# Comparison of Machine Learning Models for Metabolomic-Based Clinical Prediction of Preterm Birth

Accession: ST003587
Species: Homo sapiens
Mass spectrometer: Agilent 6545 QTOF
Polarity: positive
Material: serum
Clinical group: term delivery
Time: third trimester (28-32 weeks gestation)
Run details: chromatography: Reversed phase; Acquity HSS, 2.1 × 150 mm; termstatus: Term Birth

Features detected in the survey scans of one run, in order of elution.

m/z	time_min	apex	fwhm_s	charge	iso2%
315.215	7.69	7.1e2	7	-	-
548.340	7.70	1.5e3	6	-	-
425.243	7.70	5.6e2	12	-	-
206.117	7.70	2.3e3	4	-	-
268.188	7.70	2.2e3	9	1	-
181.123	7.70	1.3e3	4	-	-
411.198	7.71	7.8e2	4	-	-
253.141	7.72	3.7e3	4	1	-
285.258	7.72	3.4e3	3	1	-
231.063	7.72	2.1e3	4	-	-
163.039	7.72	9.4e2	4	-	-
343.294	7.72	8.1e2	4	-	-
541.273	7.72	5.7e2	3	-	-
90.008	7.72	6.5e2	55	-	-
252.157	7.72	6.2e2	4	-	-
519.294	7.73	8.3e2	3	-	-
288.645	7.73	7.7e2	3	-	-
185.153	7.73	7.2e2	3	-	-
132.004	7.73	1.3e3	87	-	-
229.199	7.73	9.4e2	7	-	-
184.591	7.74	5.6e2	2	-	-
289.201	7.74	1.2e3	4	-	-
162.127	7.74	5.8e2	4	-	-
271.190	7.75	1.3e3	4	-	-
180.102	7.75	5.8e2	4	-	-
483.255	7.75	1.7e3	3	1	-
213.128	7.76	9.9e2	4	-	-
223.167	7.78	6.6e2	6	-	-
329.194	7.78	5.9e2	4	-	-
61.008	7.79	6.9e2	9	-	-
316.188	7.80	1.0e3	4	-	-
281.172	7.81	1.5e3	11	-	-
172.169	7.81	1.3e3	5	-	-
141.958	7.82	2.5e3	177	-	-
208.066	7.83	6.4e2	4	-	-
81.521	7.84	6.9e2	24	-	-
180.136	7.84	2.6e3	4	-	-
405.188	7.84	1.4e3	4	1	-
119.068	7.84	6.9e2	3	-	-
359.182	7.84	5.8e2	6	-	-
147.031	7.85	7.0e2	80	-	-
391.208	7.85	6.4e2	5	-	-
253.178	7.86	3.9e3	4	1	-
483.256	7.86	3.8e3	3	1	-
230.248	7.86	2.4e3	5	1	-
461.273	7.86	1.0e3	4	1	-
250.114	7.86	7.0e2	4	-	-
251.125	7.86	1.6e3	5	-	-
247.167	7.86	7.9e2	4	-	-
443.263	7.87	7.4e2	4	-	-
579.365	7.88	1.8e3	12	1	-
623.391	7.88	1.1e3	12	1	-
109.101	7.88	8.5e2	5	-	-
214.086	7.88	6.8e2	4	-	-
257.174	7.88	8.2e2	4	-	-
431.261	7.89	1.6e3	6	-	-
68.993	7.89	3.7e3	87	-	-
448.295	7.89	1.1e3	11	-	-
442.336	7.89	1.1e3	13	-	-
576.874	7.89	7.1e2	10	-	-
667.418	7.89	6.4e2	13	-	-
536.343	7.89	6.2e2	12	-	-
601.365	7.90	1.1e3	8	-	-
279.192	7.90	8.4e2	13	-	-
557.339	7.90	1.5e3	11	2	-
535.828	7.90	9.6e2	10	-	-
491.315	7.91	3.7e3	11	-	-
532.848	7.91	8.7e2	10	-	-
262.178	7.91	7.4e2	4	-	-
554.862	7.91	6.7e2	10	2	-
398.310	7.91	6.6e2	11	-	-
535.339	7.91	2.7e3	11	-	-
486.362	7.91	1.0e3	11	-	-
579.854	7.91	8.4e2	9	-	-
530.388	7.91	7.1e2	12	-	-
601.867	7.91	6.3e2	9	-	-
503.318	7.92	1.8e3	7	-	-
295.151	7.92	1.5e3	5	-	-
492.318	7.93	8.9e2	11	-	-
489.172	7.93	6.3e2	9	-	-
513.313	7.93	1.8e3	11	2	-
510.835	7.93	8.5e2	10	2	-
129.001	7.94	1.1e3	5	-	-
488.822	7.94	8.6e2	12	-	-
633.254	7.94	1.7e3	3	1	-
491.802	7.94	1.1e3	11	-	-
175.025	7.94	9.8e2	3	-	-
157.500	7.94	8.2e2	4	-	-
413.136	7.95	2.5e3	9	1	-
302.999	7.95	2.4e3	4	1	-
239.162	7.95	1.9e3	4	1	-
315.214	7.95	1.3e3	5	-	-
150.513	7.95	9.4e2	4	-	-
259.534	7.95	7.5e2	3	-	-
219.048	7.95	3.7e3	5	1	-
347.040	7.95	2.4e3	2	2	-
150.016	7.95	2.3e3	4	-	-
236.074	7.95	1.6e3	5	-	-
180.963	7.95	1.4e3	4	-	-
266.520	7.95	1.3e3	3	-	-
158.520	7.95	1.3e3	4	2	-
162.039	7.95	8.6e2	5	-	-
339.177	7.95	8.6e2	5	-	-
171.027	7.95	7.7e2	4	-	-
239.021	7.95	6.8e2	3	-	-
328.151	7.95	5.7e2	4	-	-
469.287	7.96	2.2e3	11	1	-
179.014	7.96	1.9e3	4	2	-
359.239	7.96	1.8e3	8	1	-
459.069	7.96	9.5e2	4	1	-
489.324	7.96	5.7e2	12	-	-
321.166	7.96	1.5e3	4	-	-
180.012	7.96	7.4e2	4	-	-
466.809	7.97	1.0e3	10	-	-
292.188	7.97	7.9e2	3	-	-
402.248	7.97	5.9e2	5	-	-
458.295	7.97	5.7e2	11	-	-
385.221	7.98	1.9e3	4	1	-
191.146	7.98	6.1e2	4	-	-
367.211	7.99	1.3e3	5	-	-
225.196	7.99	1.6e3	4	-	-
469.789	7.99	1.1e3	11	-	-
447.776	7.99	9.0e2	11	-	-
247.177	7.99	6.3e2	3	-	-
172.170	8.00	3.5e3	4	-	-
379.208	8.00	9.4e2	5	-	-
444.797	8.00	8.9e2	11	2	-
277.141	8.01	3.6e3	7	1	-
249.206	8.01	7.2e2	5	-	-
425.261	8.01	1.7e3	11	2	-
273.146	8.01	1.5e3	6	-	-
142.976	8.01	6.5e2	51	-	-
251.163	8.02	9.9e2	5	-	-
422.783	8.02	6.8e2	9	2	-
272.191	8.02	2.0e3	5	-	-
265.104	8.04	1.0e3	4	-	-
249.146	8.05	3.1e3	11	1	-
247.131	8.05	2.0e3	5	-	-
385.138	8.05	8.4e2	4	-	-
199.169	8.05	7.6e2	5	-	-
182.985	8.05	7.5e2	149	-	-
158.962	8.06	3.8e3	132	-	-
403.750	8.06	6.9e2	9	-	-
225.148	8.06	1.2e3	4	-	-
223.130	8.07	1.4e3	4	-	-
297.167	8.07	2.1e3	3	1	-
209.154	8.08	1.3e3	4	-	-
381.234	8.08	6.9e2	9	-	-
739.479	8.08	5.8e2	13	-	-
275.161	8.09	1.3e3	8	-	-
505.297	8.09	6.3e2	9	-	-
125.986	8.09	2.7e3	134	-	-
261.110	8.10	1.3e3	4	-	-
695.453	8.10	6.7e2	10	-	-
178.123	8.11	2.1e3	4	1	-
307.187	8.11	1.2e3	5	-	-
353.193	8.11	9.4e2	5	-	-
212.089	8.11	9.0e2	4	-	-
461.271	8.11	7.6e2	7	-	-
385.221	8.12	1.5e3	4	-	-
367.210	8.12	1.1e3	5	-	-
402.248	8.12	8.6e2	4	-	-
265.104	8.13	1.5e3	5	-	-
417.245	8.13	8.7e2	8	-	-
221.094	8.14	9.2e2	4	-	-
271.130	8.14	7.7e2	4	-	-
305.172	8.15	8.9e2	8	-	-
325.161	8.15	1.4e3	13	-	-
266.175	8.15	6.3e2	6	-	-
101.950	8.16	1.1e3	52	-	-
337.162	8.16	8.8e2	8	-	-
265.140	8.16	8.7e2	11	-	-
299.182	8.18	3.6e3	4	1	-
373.218	8.18	7.0e2	4	-	-
285.066	8.19	1.1e3	4	-	-
307.151	8.19	8.4e2	14	-	-
183.069	8.19	6.2e2	4	-	-
157.083	8.20	7.3e2	28	-	-
257.071	8.20	7.2e2	4	-	-
140.068	8.20	7.1e2	22	-	-
383.174	8.20	5.9e2	3	-	-
397.219	8.20	5.8e2	3	-	-
450.321	8.20	1.2e3	3	1	-
305.208	8.20	7.9e2	5	-	-
224.096	8.20	6.1e2	4	-	-
302.305	8.21	2.6e3	3	1	-
297.167	8.21	2.2e3	4	1	-
472.302	8.21	2.0e3	3	1	-
179.143	8.21	1.2e3	4	-	-
414.300	8.21	1.1e3	4	1	-
353.157	8.21	9.0e2	4	-	-
347.266	8.21	6.3e2	3	-	-
223.167	8.21	9.7e2	9	-	-
630.386	8.21	9.0e2	10	-	-
432.310	8.21	8.8e2	3	-	-
265.177	8.22	1.0e3	9	-	-
652.400	8.22	5.9e2	10	2	-
606.384	8.22	1.3e3	6	-	-
607.396	8.22	6.4e2	8	-	-
323.146	8.23	5.9e2	16	-	-
